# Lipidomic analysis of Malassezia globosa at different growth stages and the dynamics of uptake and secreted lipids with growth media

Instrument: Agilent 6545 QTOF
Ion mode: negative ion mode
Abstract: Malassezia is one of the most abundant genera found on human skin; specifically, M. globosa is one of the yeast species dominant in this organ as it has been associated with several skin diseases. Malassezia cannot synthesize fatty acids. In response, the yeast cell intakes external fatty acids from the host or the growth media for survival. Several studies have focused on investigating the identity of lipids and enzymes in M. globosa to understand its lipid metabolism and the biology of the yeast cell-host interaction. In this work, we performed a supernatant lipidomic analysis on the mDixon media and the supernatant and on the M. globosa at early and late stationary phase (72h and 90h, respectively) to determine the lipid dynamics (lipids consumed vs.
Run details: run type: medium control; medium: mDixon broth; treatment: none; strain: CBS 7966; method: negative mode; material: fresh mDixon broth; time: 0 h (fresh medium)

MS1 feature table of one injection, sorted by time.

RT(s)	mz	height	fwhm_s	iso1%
1281	431.301	1.1e3	3	-
1282	233.009	2.7e3	6	-
1282	458.317	2.1e3	4	-
1282	1071.099	1.4e3	4	-
1282	275.057	1.3e3	6	-
1282	185.010	1.3e3	7	-
1282	1722.215	1.3e3	6	126
1282	487.364	1.2e3	4	-
1282	1781.181	1.1e3	5	-
1282	456.303	2.0e3	3	-
1282	1218.135	2.0e3	6	-
1282	218.053	1.9e3	9	-
1282	1277.102	1.8e3	4	119
1282	1505.153	1.5e3	6	57
1282	104.021	1.1e3	6	-
1282	1562.123	2.1e3	5	-
1282	291.051	2.0e3	6	-
1282	145.049	1.9e3	5	-
1282	997.079	1.5e3	7	70
1282	501.363	1.2e3	6	-
1282	509.318	1.2e3	5	-
1283	444.322	1.3e3	5	-
1283	995.079	1.4e3	7	-
1283	205.052	1.4e3	8	-
1284	783.565	1.1e3	18	-
1284	112.006	1.2e3	5	-
1286	128.999	1.4e3	18	-
1286	203.018	1.2e3	2	-
1288	842.735	1.2e3	2	-
1290	713.622	1.1e3	7	-
1291	190.019	1.1e3	2	-
1292	826.631	1.1e3	31	-
1292	163.003	1.4e3	6	-
1292	132.013	1.4e3	9	-
1294	175.003	2.0e3	3	-
1294	118.997	1.2e3	2	-
1296	257.938	1.2e3	4	-
1297	415.316	1.7e3	2	-
1297	1671.397	2.4e3	5	124
1298	157.014	1.3e3	3	-
1299	501.307	1.1e3	9	-
1300	1835.433	1.4e3	4	90
1300	281.250	1.1e3	10	-
1301	165.041	2.6e3	5	-
1301	313.079	2.4e3	4	-
1301	415.317	1.5e3	9	-
1302	284.269	1.5e3	5	-
1302	309.175	1.4e3	6	-
1302	203.016	1.2e3	15	-
1302	239.060	3.3e3	7	-
1302	186.007	2.0e3	2	-
1302	157.012	1.5e3	2	-
1302	186.957	1.1e3	2	-
1304	532.320	1.4e3	1	-
1304	443.320	1.1e3	3	-
1304	129.021	1.3e3	8	-
1304	340.205	1.1e3	12	-
1305	147.009	1.4e3	3	-
1306	202.019	1.4e3	3	-
1307	1527.356	2.4e3	5	116
1308	1532.352	1.8e3	5	-
1308	116.928	1.5e3	3	-
1308	297.048	1.8e3	7	-
1308	1641.350	1.6e3	6	160
1308	462.313	1.3e3	2	-
1309	1531.353	2.5e3	6	-
1309	825.630	1.7e3	26	-
1309	1533.352	1.3e3	6	47
1309	146.012	1.2e3	6	-
1309	415.309	1.1e3	2	-
1310	112.007	1.0e3	22	-
1311	415.321	1.6e3	6	-
1311	232.013	1.6e3	2	-
1311	170.833	1.2e3	2	-
1312	429.269	1.1e3	17	-
1312	490.318	1.5e3	6	-
1312	817.731	1.4e3	3	44
1312	116.920	1.1e3	5	-
1313	132.013	1.5e3	6	-
1313	415.308	1.6e3	3	-
1314	103.002	2.6e3	13	-
1314	139.007	1.6e3	6	-
1314	824.633	1.0e3	8	-
1315	531.318	2.1e3	32	-
1315	157.014	1.6e3	8	-
1315	415.316	1.2e3	2	-
1315	514.326	3.0e3	34	-
1315	756.627	1.4e3	10	45
1315	381.234	1.2e3	3	-
1315	177.002	1.1e3	2	-
1315	501.308	1.2e3	6	-
1316	104.997	1.6e3	10	-
1316	532.320	1.1e3	8	-
1317	102.005	1.4e3	2	-
1317	104.001	1.1e3	7	-
1318	485.317	3.4e3	36	-
1322	429.304	1.4e3	5	-
1322	813.601	1.3e3	10	-
1322	231.014	1.2e3	6	-
1322	501.362	2.9e3	5	-
